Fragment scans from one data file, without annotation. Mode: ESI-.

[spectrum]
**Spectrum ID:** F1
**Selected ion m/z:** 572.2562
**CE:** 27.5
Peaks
61.988; 100

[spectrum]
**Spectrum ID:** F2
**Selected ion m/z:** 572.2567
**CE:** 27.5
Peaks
61.988; 100

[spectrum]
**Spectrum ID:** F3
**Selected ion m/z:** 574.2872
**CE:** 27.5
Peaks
61.988; 100

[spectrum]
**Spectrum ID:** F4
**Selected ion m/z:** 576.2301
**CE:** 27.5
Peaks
61.988; 100

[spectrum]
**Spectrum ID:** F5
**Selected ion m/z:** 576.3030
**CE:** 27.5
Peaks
61.988; 100

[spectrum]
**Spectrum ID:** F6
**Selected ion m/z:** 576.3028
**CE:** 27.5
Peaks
61.988; 100

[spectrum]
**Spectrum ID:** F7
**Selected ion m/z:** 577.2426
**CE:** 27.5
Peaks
61.988; 54 / 81.076; 47 / 204.185; 50
265.180; 100

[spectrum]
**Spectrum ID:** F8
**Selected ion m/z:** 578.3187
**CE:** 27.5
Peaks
61.988; 100

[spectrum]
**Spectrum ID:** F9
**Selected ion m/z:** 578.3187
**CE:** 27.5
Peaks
61.988; 100 / 80.965; 5

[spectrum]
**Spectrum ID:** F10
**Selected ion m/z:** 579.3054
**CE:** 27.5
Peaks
61.988; 100

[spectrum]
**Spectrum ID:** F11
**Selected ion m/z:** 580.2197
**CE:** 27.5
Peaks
61.988; 100 / 121.030; 11 / 135.045; 9
145.030; 12 / 150.032; 24 / 165.055; 15
177.056; 12 / 178.028; 13 / 180.080; 40
193.051; 10 / 195.065; 12 / 208.073; 19
223.097; 77 / 269.044; 41 / 270.049; 65
271.051; 39 / 272.055; 25 / 458.170; 12
459.145; 29 / 461.081; 10 / 462.169; 22
471.141; 18 / 474.168; 27 / 477.192; 44
489.194; 62 / 501.189; 20 / 507.203; 44
519.204; 51

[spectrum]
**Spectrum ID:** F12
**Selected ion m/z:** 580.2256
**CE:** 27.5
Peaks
61.988; 100

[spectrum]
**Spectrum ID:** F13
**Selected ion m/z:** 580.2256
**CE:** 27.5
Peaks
61.988; 100

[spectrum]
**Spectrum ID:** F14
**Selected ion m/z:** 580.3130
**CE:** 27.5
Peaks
96.960; 95 / 146.041; 24 / 279.233; 94
293.249; 100 / 321.242; 30 / 326.759; 26

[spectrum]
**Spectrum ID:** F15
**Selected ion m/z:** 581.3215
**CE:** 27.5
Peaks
61.988; 100

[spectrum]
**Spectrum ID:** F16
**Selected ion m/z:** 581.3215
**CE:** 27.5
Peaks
61.988; 100

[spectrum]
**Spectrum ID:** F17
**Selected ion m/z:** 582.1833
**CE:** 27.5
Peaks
61.988; 100

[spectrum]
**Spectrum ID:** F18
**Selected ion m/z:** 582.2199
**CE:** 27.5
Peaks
59.014; 5 / 61.988; 100 / 96.960; 6
149.025; 31 / 150.032; 9 / 164.048; 7
165.056; 17 / 175.040; 6 / 190.064; 5
191.070; 6 / 195.066; 11 / 206.092; 4
208.074; 9 / 314.116; 14 / 329.140; 81
377.161; 37 / 389.162; 16 / 390.164; 30
420.116; 4

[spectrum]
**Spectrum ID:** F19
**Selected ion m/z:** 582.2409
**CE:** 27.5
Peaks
61.988; 100

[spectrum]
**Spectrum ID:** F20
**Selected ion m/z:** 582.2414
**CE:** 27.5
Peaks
61.988; 100

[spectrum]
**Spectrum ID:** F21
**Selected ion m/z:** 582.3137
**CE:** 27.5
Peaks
61.988; 100

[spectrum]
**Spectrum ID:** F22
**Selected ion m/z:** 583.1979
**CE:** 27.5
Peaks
119.050; 10 / 143.050; 4 / 145.029; 3
201.019; 6 / 229.014; 48 / 229.050; 5
241.014; 7 / 267.065; 3 / 271.026; 8
281.081; 3 / 284.070; 6 / 351.161; 19
353.140; 71 / 369.172; 4 / 393.170; 9
395.149; 9 / 419.149; 3 / 437.158; 7
497.194; 3 / 539.206; 5 / 583.197; 100

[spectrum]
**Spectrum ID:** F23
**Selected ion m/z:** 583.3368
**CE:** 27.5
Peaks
61.988; 100

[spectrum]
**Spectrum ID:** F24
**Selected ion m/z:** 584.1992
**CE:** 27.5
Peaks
61.988; 100

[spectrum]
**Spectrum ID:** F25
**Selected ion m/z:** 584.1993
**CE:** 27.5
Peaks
61.988; 100

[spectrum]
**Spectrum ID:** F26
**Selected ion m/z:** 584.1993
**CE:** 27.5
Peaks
61.988; 100

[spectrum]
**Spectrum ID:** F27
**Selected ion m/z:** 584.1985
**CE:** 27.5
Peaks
61.988; 100

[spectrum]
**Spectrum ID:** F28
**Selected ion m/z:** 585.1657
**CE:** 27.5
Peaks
99.926; 15 / 100.934; 9 / 115.921; 20
116.929; 100 / 541.175; 6 / 585.165; 10

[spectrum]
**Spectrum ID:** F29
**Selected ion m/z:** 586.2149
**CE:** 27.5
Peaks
61.988; 100

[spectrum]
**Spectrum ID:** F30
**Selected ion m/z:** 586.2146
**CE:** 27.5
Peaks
61.988; 100

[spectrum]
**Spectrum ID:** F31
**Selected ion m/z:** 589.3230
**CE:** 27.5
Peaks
75.009; 100

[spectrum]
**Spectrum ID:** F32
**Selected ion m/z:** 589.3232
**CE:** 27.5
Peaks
75.009; 100

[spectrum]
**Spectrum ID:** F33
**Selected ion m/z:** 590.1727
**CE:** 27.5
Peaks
61.988; 100

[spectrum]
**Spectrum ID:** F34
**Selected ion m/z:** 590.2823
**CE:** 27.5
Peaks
61.988; 100

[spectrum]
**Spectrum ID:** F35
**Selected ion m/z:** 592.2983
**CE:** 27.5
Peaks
61.988; 100

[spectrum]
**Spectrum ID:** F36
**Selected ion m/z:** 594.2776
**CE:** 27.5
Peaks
61.988; 100

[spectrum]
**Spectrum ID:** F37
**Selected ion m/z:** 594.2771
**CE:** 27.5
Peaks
61.988; 100

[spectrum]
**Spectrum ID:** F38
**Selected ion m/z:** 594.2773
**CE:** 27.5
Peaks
61.988; 100

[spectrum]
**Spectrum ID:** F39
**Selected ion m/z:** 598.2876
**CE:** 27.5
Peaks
61.988; 100

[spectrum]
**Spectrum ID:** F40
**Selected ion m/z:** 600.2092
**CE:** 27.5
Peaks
61.988; 100

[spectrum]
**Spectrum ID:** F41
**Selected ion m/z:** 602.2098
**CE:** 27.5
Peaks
61.988; 100

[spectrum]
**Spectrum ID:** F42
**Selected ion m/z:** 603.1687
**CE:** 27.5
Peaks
61.988; 100

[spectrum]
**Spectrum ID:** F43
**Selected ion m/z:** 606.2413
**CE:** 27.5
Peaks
61.988; 100

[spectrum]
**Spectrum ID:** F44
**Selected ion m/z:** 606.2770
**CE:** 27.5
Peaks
61.988; 100

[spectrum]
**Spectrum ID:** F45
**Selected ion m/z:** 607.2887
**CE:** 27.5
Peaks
92.975; 100

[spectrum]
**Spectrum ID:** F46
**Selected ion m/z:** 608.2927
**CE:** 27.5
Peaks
61.988; 100

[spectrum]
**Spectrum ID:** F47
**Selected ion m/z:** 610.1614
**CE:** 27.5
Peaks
61.988; 100 / 137.025; 9

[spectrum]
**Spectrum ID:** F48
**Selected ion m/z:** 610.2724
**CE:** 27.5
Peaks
61.988; 100

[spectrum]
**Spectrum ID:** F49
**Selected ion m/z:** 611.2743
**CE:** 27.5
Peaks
78.959; 39 / 96.960; 100 / 96.970; 53
98.903; 5 / 108.859; 5 / 118.056; 5
189.009; 7 / 202.956; 4 / 277.218; 20
351.062; 15

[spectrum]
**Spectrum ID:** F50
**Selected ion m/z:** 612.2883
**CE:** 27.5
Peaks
61.988; 100

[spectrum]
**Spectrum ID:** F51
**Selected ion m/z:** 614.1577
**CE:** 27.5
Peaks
61.988; 100

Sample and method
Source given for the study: Clematis chinensis
Instrument: Q Exactive
Title: Reference metabolome of Clematis chinensis, several tissues, redundant spectra removed
